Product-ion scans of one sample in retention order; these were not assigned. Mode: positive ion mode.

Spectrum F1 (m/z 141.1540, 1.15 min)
139.6175:81%
113.8634:88%
111.1469:100%

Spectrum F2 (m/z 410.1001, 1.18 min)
392.9996:3%
392.1607:8%
391.0909:19%
390.1137:14%
382.1635:2%
381.2267:3%
380.3165:2%
378.1177:4%
363.1589:3%
362.1670:4%
312.1036:2%
289.0848:19%
288.2946:3%
287.1952:3%
284.1233:19%
283.1442:100%
191.1348:7%
190.0443:58%
163.1445:5%
162.0960:33%
135.0994:2%
134.0938:4%

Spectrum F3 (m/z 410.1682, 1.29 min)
392.1601:8%
391.1508:19%
390.1311:13%
381.0665:11%
380.1930:6%
379.0318:3%
374.0542:3%
366.0486:3%
364.1442:3%
363.0291:2%
362.1773:2%
337.1033:2%
289.0230:25%
288.2714:3%
287.0937:4%
284.1587:19%
283.1467:100%
191.0667:4%
190.0556:75%
163.1636:4%
162.0562:33%
134.1004:8%

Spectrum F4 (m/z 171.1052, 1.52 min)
154.8031:33%
151.0539:100%
142.8639:10%
141.0195:19%
123.1095:42%

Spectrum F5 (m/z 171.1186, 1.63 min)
151.1519:100%
110.9886:20%

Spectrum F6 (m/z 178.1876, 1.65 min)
161.0040:2%
160.1000:48%
158.9547:100%
157.9676:5%
156.8970:4%
150.0895:24%
135.0843:2%
134.0832:2%
133.0920:3%
113.0218:5%
109.0714:2%
107.0535:4%

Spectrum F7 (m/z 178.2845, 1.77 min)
168.0559:5%
160.0360:18%
158.9402:100%
153.9236:2%
150.1850:6%
149.9474:7%

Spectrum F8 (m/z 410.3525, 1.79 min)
393.1588:4%
391.9998:4%
391.1018:16%
382.0853:3%
381.1607:4%
379.1357:4%
373.0155:2%
365.9631:2%
365.0599:3%
363.1407:3%
347.1049:7%
345.2722:2%
289.9741:3%
289.0688:19%
288.7355:8%
284.1846:17%
283.1496:100%
191.0717:9%
190.0442:70%
163.0381:4%
162.0993:28%
134.1074:11%

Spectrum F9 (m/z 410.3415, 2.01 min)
393.0851:3%
392.1429:8%
391.1258:19%
390.1496:2%
383.2221:3%
381.1503:4%
380.1838:3%
379.1492:2%
377.0241:2%
363.1956:3%
336.1258:6%
290.0443:2%
289.0609:22%
288.2198:4%
284.1464:23%
283.1678:100%
234.0661:3%
191.0631:8%
190.0499:60%
163.0822:5%
162.0800:41%
134.1207:11%

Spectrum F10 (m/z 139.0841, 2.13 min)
129.4280:100%
128.9280:44%
119.1784:43%
118.8015:14%
109.1479:57%

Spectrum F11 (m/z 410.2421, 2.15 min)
393.2133:3%
392.0804:7%
391.1869:2%
391.0538:18%
390.1331:11%
381.1833:3%
379.0931:3%
363.1920:4%
335.0872:2%
290.0303:2%
289.0970:24%
288.7274:8%
287.0990:3%
284.1463:24%
283.1523:100%
234.0130:4%
191.0803:9%
190.0158:74%
166.0963:2%
163.1363:4%
162.0728:31%
134.0732:8%

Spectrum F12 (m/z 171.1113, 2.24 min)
168.9907:35%
154.1145:9%
152.9928:29%
151.9002:20%
151.1936:100%
148.9267:9%
146.0213:32%
132.9896:7%
131.0812:18%
110.9779:21%
106.0741:59%

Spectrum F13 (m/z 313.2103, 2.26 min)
295.0786:100%
294.1639:18%
293.9285:25%
293.0717:20%
289.8480:15%
289.2053:13%
283.9153:14%
277.0777:25%
276.1129:15%
266.9512:18%
264.9851:23%
257.1771:19%
253.9868:16%
253.0765:21%
251.9252:22%
239.0524:26%
185.0136:15%
177.0577:14%
172.1928:27%
169.0417:12%
123.1291:16%
109.0920:20%

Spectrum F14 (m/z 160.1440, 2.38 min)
143.0529:18%
141.9505:100%
140.0218:11%
135.8957:2%
132.1153:4%
129.9866:2%
128.0220:4%
116.1159:2%
115.0712:52%

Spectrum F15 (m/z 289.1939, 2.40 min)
271.1664:11%
271.0618:58%
270.0787:52%
269.0314:33%
267.9669:10%
262.0906:12%
261.1622:100%
259.0349:43%
243.0081:17%
241.0282:16%
230.0702:21%
227.0388:8%
211.0844:17%
209.0955:9%
202.8947:15%
202.0905:34%
198.9881:11%
198.1140:18%
177.1200:8%
141.9974:9%
134.0956:36%
100.1212:20%

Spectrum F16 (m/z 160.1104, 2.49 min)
158.1532:12%
144.0853:53%
141.9029:100%
139.9594:10%
129.9413:36%
125.8655:23%
114.9626:61%
106.9593:18%
100.8860:26%

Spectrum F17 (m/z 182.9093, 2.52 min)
171.1471:8%
170.0529:6%
165.0514:4%
163.8303:4%
163.0549:18%
160.8972:7%
159.9660:7%
152.9905:16%
141.9543:23%
139.8978:3%
139.0920:100%
135.1148:5%
121.0533:9%
113.1471:8%
111.0625:3%
109.1255:8%

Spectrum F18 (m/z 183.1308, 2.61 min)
166.9286:13%
165.0988:26%
163.8057:27%
163.0350:56%
161.1515:17%
159.9588:37%
155.9906:7%
141.9161:50%
139.0751:100%
137.1501:4%
124.9907:9%
113.0528:7%
109.0346:27%

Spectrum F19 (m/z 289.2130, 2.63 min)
271.0870:100%
270.2027:6%
270.0526:11%
269.0133:21%
267.7250:6%
267.1036:6%
264.8256:4%
261.1923:55%
260.0881:5%
259.0631:5%
258.8705:4%
252.9807:10%
241.0505:19%
230.0396:4%
227.0616:6%
224.9763:9%
211.0432:57%
202.9650:4%
202.1476:5%
198.1161:3%
141.0790:4%
134.1072:19%

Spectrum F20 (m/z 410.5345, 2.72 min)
394.1184:4%
393.1573:3%
392.1110:8%
391.6525:2%
391.0952:27%
390.2930:2%
384.0037:2%
380.0855:2%
379.1656:5%
363.0810:3%
353.0482:3%
290.1801:4%
289.0435:22%
288.2425:2%
285.1445:4%
284.1115:18%
283.1567:100%
191.0103:10%
190.0522:76%
163.0941:4%
162.0858:33%
134.0834:5%

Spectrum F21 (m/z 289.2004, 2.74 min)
271.9898:10%
271.0713:100%
270.0520:17%
269.0375:16%
261.1539:51%
260.0459:6%
255.1190:5%
253.0865:7%
243.9989:11%
243.1546:5%
242.9175:4%
241.9698:8%
241.0809:20%
230.0734:8%
227.0058:7%
225.0130:6%
211.0678:58%
209.0628:8%
207.0092:6%
198.0249:6%
134.1369:21%
130.0878:17%

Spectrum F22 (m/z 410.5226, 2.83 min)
394.0732:3%
393.1834:7%
392.1019:11%
391.1056:18%
383.2299:2%
365.0752:2%
364.1285:3%
363.0312:5%
324.0366:2%
315.1103:3%
290.1285:2%
289.0164:26%
285.1784:4%
284.1472:20%
283.1542:100%
213.0490:3%
199.0641:2%
191.0321:6%
190.0431:62%
163.0126:3%
162.0414:34%
134.0940:11%

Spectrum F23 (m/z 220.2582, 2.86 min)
217.9911:11%
208.9149:20%
204.0077:18%
202.0398:100%
201.1380:21%
200.0327:18%
192.9587:6%
191.0963:11%
190.9293:20%
189.9593:7%
177.8858:9%
176.0567:13%
174.1153:11%
173.0219:7%
171.0841:6%
161.0406:99%
158.8967:16%
151.0528:8%
132.8678:17%
121.1240:12%
120.1027:19%
107.1155:11%

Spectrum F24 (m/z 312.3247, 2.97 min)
295.0347:6%
294.0736:4%
293.0513:5%
291.9739:2%
283.9523:2%
283.0357:2%
219.1625:2%
218.1303:3%
206.0279:4%
189.0061:5%
188.0125:64%
178.9552:2%
178.0456:10%
177.0367:100%
176.0621:4%
175.0721:6%
162.0132:2%
146.0569:5%
145.0818:56%
117.1015:5%
115.0455:2%
107.0464:2%

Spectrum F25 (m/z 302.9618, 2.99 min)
296.0558:2%
291.8344:2%
286.1025:9%
285.0778:100%
284.0906:31%
283.0594:89%
280.8025:9%
278.7791:4%
273.0601:6%
267.0212:4%
266.0661:4%
257.0033:4%
242.9677:2%
241.0498:3%
210.9359:3%
195.0147:3%
191.1046:2%
169.9704:2%
169.0479:11%
166.0790:4%
137.0200:3%
134.0856:2%

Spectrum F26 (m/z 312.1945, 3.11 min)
295.1378:10%
294.0227:20%
293.1719:29%
292.0935:29%
283.0976:29%
279.9902:9%
278.2491:8%
271.8059:7%
271.0098:6%
265.0200:7%
244.2749:7%
243.8655:8%
206.0393:8%
205.0740:8%
203.0529:8%
188.0426:66%
178.0401:9%
177.1714:11%
177.0207:100%
169.1339:12%
145.0286:55%
117.0429:10%

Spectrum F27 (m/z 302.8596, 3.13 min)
288.9759:2%
285.0940:33%
284.0591:23%
283.0500:100%
280.7878:2%
278.8033:2%
274.0526:2%
271.0384:1%
265.1736:1%
260.0300:1%
259.1422:2%
257.9212:1%
257.0728:2%
243.0682:1%
195.0352:2%
169.0768:3%
166.1025:2%
165.1367:3%

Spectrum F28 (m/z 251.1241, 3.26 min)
233.0678:100%
232.0835:36%
231.0369:12%
228.9597:2%
226.9906:2%
223.1151:2%
221.0236:2%
219.1698:3%
215.0413:52%
205.9878:3%
197.0699:3%
191.1584:5%
190.1392:3%
188.9961:5%
187.0895:18%
176.0209:2%
173.1169:10%
166.9527:4%
161.0751:10%
149.0379:3%
138.9990:2%
137.1735:2%

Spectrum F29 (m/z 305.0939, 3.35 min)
288.0548:4%
287.0840:14%
286.0803:17%
285.0592:47%
284.0565:2%
283.1027:3%
281.8615:3%
280.8441:2%
274.9563:2%
273.1365:12%
271.1988:5%
267.9716:4%
261.9874:3%
261.1409:2%
260.0838:6%
259.0722:100%
257.1423:5%
246.0727:2%
245.0169:2%
233.0381:3%
165.0700:9%
139.0045:2%

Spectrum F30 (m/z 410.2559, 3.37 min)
393.1539:6%
392.0553:8%
391.1151:21%
390.1147:11%
383.1007:3%
382.0485:4%
380.0200:4%
379.1305:3%
373.9678:4%
364.1493:3%
347.0491:3%
336.0607:3%
290.0500:5%
289.1828:4%
288.9940:18%
284.1457:17%
283.1594:100%
213.0255:3%
191.0773:7%
190.0405:73%
162.0761:34%
134.1198:9%

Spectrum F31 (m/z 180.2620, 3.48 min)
176.7986:1%
162.1167:49%
160.0933:35%
152.9615:15%
152.1270:100%
151.0842:6%
107.0166:1%

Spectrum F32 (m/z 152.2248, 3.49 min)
104.9888:100%

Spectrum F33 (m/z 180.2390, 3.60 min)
163.8040:4%
163.1500:3%
162.0834:100%
161.1495:3%
160.1062:10%
152.9595:4%
152.1026:46%
137.0218:4%
123.0219:4%
120.0350:8%
112.0948:66%

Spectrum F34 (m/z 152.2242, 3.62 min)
143.7095:100%
105.2352:25%

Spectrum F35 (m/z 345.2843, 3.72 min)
328.1239:5%
327.0984:11%
326.0245:3%
314.0806:16%
313.0589:100%
312.1119:1%
299.0789:1%
258.0438:1%
213.0003:1%
170.0366:1%
169.0669:11%

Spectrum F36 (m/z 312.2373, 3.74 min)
295.0559:2%
293.0274:1%
206.0162:3%
189.0323:8%
188.0163:56%
178.0337:11%
177.0667:100%
176.1149:4%
175.1045:5%
146.0756:9%
145.0735:75%
143.0704:1%
117.1201:7%

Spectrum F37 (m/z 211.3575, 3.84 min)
194.0318:9%
192.9686:41%
191.9955:41%
191.0870:36%
183.0694:74%
167.0467:82%
166.1099:3%
165.2093:17%
156.1157:11%
155.1698:46%
152.8959:16%
149.0530:15%
139.0778:42%
138.1383:100%
137.1772:8%
136.1451:21%
127.1074:52%
108.0836:13%

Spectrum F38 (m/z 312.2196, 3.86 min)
296.0346:2%
295.0440:4%
294.0857:5%
293.2488:2%
293.0485:2%
292.0629:7%
277.0200:2%
263.0688:2%
248.2331:2%
206.0296:4%
189.0711:6%
188.0210:63%
181.0968:5%
178.0003:3%
177.0171:100%
176.0643:2%
174.9984:3%
160.0785:2%
150.9568:2%
146.0455:4%
145.0641:68%
117.0999:7%

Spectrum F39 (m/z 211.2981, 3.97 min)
208.9907:4%
194.0483:23%
193.0593:11%
192.0403:23%
191.0798:100%
183.0514:21%
182.1177:5%
179.0849:7%
174.1169:4%
173.0907:6%
169.0283:6%
167.0515:59%
165.0216:7%
163.0863:13%
161.0658:8%
150.9828:11%
149.0855:9%
145.1156:4%
139.0011:9%
137.0810:9%
124.9593:7%
121.0961:4%

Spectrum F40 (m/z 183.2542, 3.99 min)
172.1157:6%
171.0220:4%
164.9900:3%
164.1821:10%
163.0703:100%
159.8665:3%
151.1584:5%
141.9603:7%
140.1156:7%
139.0986:48%
137.0555:4%
135.1289:7%
123.1013:11%
119.1461:5%
113.0804:10%

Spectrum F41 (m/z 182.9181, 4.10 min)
165.0636:29%
163.0591:56%
160.9818:4%
148.9270:2%
141.8695:4%
139.0716:67%
137.0885:3%
136.0388:5%
135.1066:100%
125.0828:3%
121.1278:5%
111.1285:3%
109.0215:13%
107.1447:10%

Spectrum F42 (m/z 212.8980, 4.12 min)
195.9740:10%
195.0516:100%
194.1431:32%
193.9656:15%
192.9976:35%
186.2093:9%
183.2186:12%
183.0203:33%
181.0332:12%
175.0645:17%
168.9777:11%
167.0216:8%
166.0717:9%
155.1066:15%
147.0214:10%

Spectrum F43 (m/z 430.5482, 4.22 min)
413.1973:18%
412.3127:59%
411.0814:16%
399.2824:40%
398.2481:100%
394.2972:22%
368.2953:16%
342.1609:12%
267.1504:96%
251.1345:17%
249.1057:12%
235.1262:25%
234.0973:79%
233.0854:13%
221.1467:15%
219.0454:14%
209.0612:14%
207.0767:31%
206.1904:12%
195.1160:16%
193.0643:19%
143.0773:12%

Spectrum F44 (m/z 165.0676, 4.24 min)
152.0167:6%
146.0822:2%
145.0406:10%
139.9594:3%
137.1153:8%
135.0819:100%
121.0851:5%
117.1045:9%

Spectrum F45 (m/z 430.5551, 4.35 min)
422.8344:3%
414.1514:14%
413.2279:30%
412.2659:100%
411.2180:10%
406.1044:2%
400.9500:3%
399.1877:10%
398.2833:10%
397.1187:7%
392.9646:3%
387.9835:3%
386.0165:3%
384.8646:4%
369.0754:3%
361.0173:3%
309.0146:2%
267.1064:6%
234.0602:7%
205.1447:3%
171.2058:2%
141.0327:3%

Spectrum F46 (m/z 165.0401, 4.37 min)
145.0682:1%
135.0435:36%
121.1472:1%
108.1419:1%
107.1301:100%

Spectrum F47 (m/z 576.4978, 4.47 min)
559.3427:3%
558.2637:3%
558.0854:7%
557.1580:5%
463.2529:4%
462.2379:29%
461.2291:100%
440.3674:3%
439.2684:13%
433.2251:5%
415.2244:3%
414.3300:12%
396.2465:6%
392.2325:7%
327.1944:19%
326.1939:93%
252.1418:9%
251.1364:58%
234.1151:3%
223.1429:6%
211.1184:38%
183.1349:20%

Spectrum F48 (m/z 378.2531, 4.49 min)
361.0672:9%
360.0119:5%
359.0718:5%
350.1282:11%
347.0490:4%
341.0333:5%
335.0836:20%
334.0857:100%
332.1206:4%
322.0372:4%
315.0867:3%
305.0616:8%
278.0461:6%
248.0258:4%
236.7702:4%
236.0317:4%
235.0487:14%
218.0061:7%
215.9816:7%
207.9797:5%
191.0030:4%
171.9633:10%

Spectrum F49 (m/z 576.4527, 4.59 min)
559.9755:9%
559.0560:12%
558.1175:16%
557.0559:14%
539.9770:7%
512.8837:8%
462.2864:29%
461.2402:100%
439.2039:9%
433.2608:7%
414.3045:12%
413.0255:7%
382.0197:8%
381.0356:6%
338.9875:8%
327.2208:13%
326.1534:90%
252.0429:11%
251.0936:64%
223.1193:17%
211.0804:47%
183.1093:32%

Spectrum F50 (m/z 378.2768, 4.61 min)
361.0287:25%
360.0677:100%
359.1432:82%
358.1706:15%
348.9116:14%
346.1547:16%
334.1160:19%
333.1339:9%
332.1394:14%
331.1892:18%
323.1052:11%
318.0372:17%
317.0464:17%
287.1141:9%
273.0652:10%
261.0855:10%
257.0040:61%
251.1596:12%
245.0811:52%
244.0448:40%
243.0698:13%
231.9856:10%

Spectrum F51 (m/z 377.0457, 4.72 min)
361.0816:15%
360.0579:100%
359.1787:5%
358.1098:10%
357.0530:3%
343.1028:2%
341.0748:5%
340.0235:4%
339.1208:3%
334.1329:3%
317.0237:7%
289.1279:5%
285.9999:3%
282.0506:3%
269.0532:3%
268.1046:3%
258.0298:15%
257.0623:84%
256.0659:36%
245.1197:4%
244.0626:18%
243.0659:23%

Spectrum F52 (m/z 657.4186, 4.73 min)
641.1282:4%
640.0939:35%
639.1256:100%
638.2385:1%
622.1353:7%
621.1508:12%
505.1096:1%
504.2615:2%
504.0577:7%
487.1348:6%
486.1400:13%

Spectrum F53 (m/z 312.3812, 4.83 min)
295.0762:22%
294.0727:16%
293.1541:9%
284.1492:7%
283.1048:7%
281.1180:7%
277.1036:7%
267.1176:11%
218.0187:33%
201.0649:7%
195.0736:18%
192.0378:7%
188.0812:28%
177.0355:74%
162.1523:11%
145.0576:100%
143.0415:16%
138.1072:7%
137.1400:8%
131.0657:7%
117.0891:10%
115.1473:7%

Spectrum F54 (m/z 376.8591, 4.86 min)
360.0919:84%
359.0750:52%
358.0947:85%
357.1306:65%
349.1145:11%
347.1202:25%
344.0663:11%
343.0385:13%
340.0513:11%
339.1189:19%
332.1367:26%
331.1288:21%
315.0764:17%
289.0638:11%
257.0369:100%
256.0707:49%
251.0706:12%
247.0343:10%
244.0356:34%
243.0594:61%
226.0444:13%
199.1122:11%

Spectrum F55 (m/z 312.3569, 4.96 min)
297.0265:14%
295.0557:35%
294.0470:44%
293.0910:100%
292.0860:15%
283.0525:51%
277.0989:15%
275.9630:23%
275.1577:19%
271.1390:20%
266.1059:15%
265.1546:15%
251.1063:13%
227.0663:14%
217.9739:28%
213.0853:13%
188.0686:29%
177.0468:51%
176.0441:15%
147.0185:17%
145.0752:82%
117.0677:15%

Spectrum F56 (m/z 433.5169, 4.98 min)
417.1362:23%
416.1441:13%
415.1333:36%
414.0995:9%
403.1047:18%
398.1337:6%
397.1496:21%
385.0443:6%
371.1002:6%
357.0402:10%
353.9924:10%
353.0918:5%
273.0552:5%
269.0939:5%
253.1074:7%
251.0753:48%
249.1219:7%
247.0188:5%
224.0911:10%
223.1091:100%
196.1357:12%
195.1149:43%

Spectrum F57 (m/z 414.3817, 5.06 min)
397.0226:1%
385.0036:2%
383.9996:6%
372.0447:2%
371.0600:11%
369.0502:1%
355.9284:1%
341.0187:2%
252.9762:2%
251.9491:12%
250.9533:100%
248.9969:2%
235.0267:1%

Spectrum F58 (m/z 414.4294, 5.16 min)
412.3457:10%
399.2486:11%
398.2123:17%
397.3936:4%
397.2061:5%
396.2536:37%
394.1606:4%
384.0192:8%
371.0551:13%
344.2848:5%
343.2200:20%
342.2794:4%
327.2415:4%
253.1842:4%
251.9475:20%
250.9503:100%
248.9258:5%
173.0772:4%
169.1407:4%
157.0947:4%
145.0855:5%
141.0666:4%

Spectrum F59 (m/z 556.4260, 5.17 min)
539.8949:50%
538.9301:23%
537.8999:100%
537.1161:18%
515.4555:4%
510.0750:5%
509.8328:5%
493.9298:8%
493.0417:12%
485.1143:4%
457.8868:4%
442.0325:5%
427.9922:10%
426.1152:4%
419.0304:4%
414.0861:5%
396.1674:4%
376.1230:4%
367.0555:5%
358.0844:6%
271.1805:4%
163.0963:17%

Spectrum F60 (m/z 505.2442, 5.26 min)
489.2026:14%
488.1368:51%
487.1302:100%
486.1319:16%
485.8983:5%
485.2721:4%
477.1867:11%
476.1842:6%
474.1223:5%
469.1251:11%
468.1229:3%
460.1977:4%
459.1144:6%
443.1534:4%
441.0408:4%
418.0881:3%
368.0827:3%
354.0771:3%
352.0624:5%
334.0747:5%
325.0670:4%
307.0762:3%

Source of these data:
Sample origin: Fungi
Mass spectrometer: amaZon X
Preparation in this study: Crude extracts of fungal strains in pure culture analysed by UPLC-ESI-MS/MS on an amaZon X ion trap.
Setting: root endosphere isolate
Material: crude extract of pure fungal culture
Method: UPLC-ESI-MS/MS, amaZon X
Study: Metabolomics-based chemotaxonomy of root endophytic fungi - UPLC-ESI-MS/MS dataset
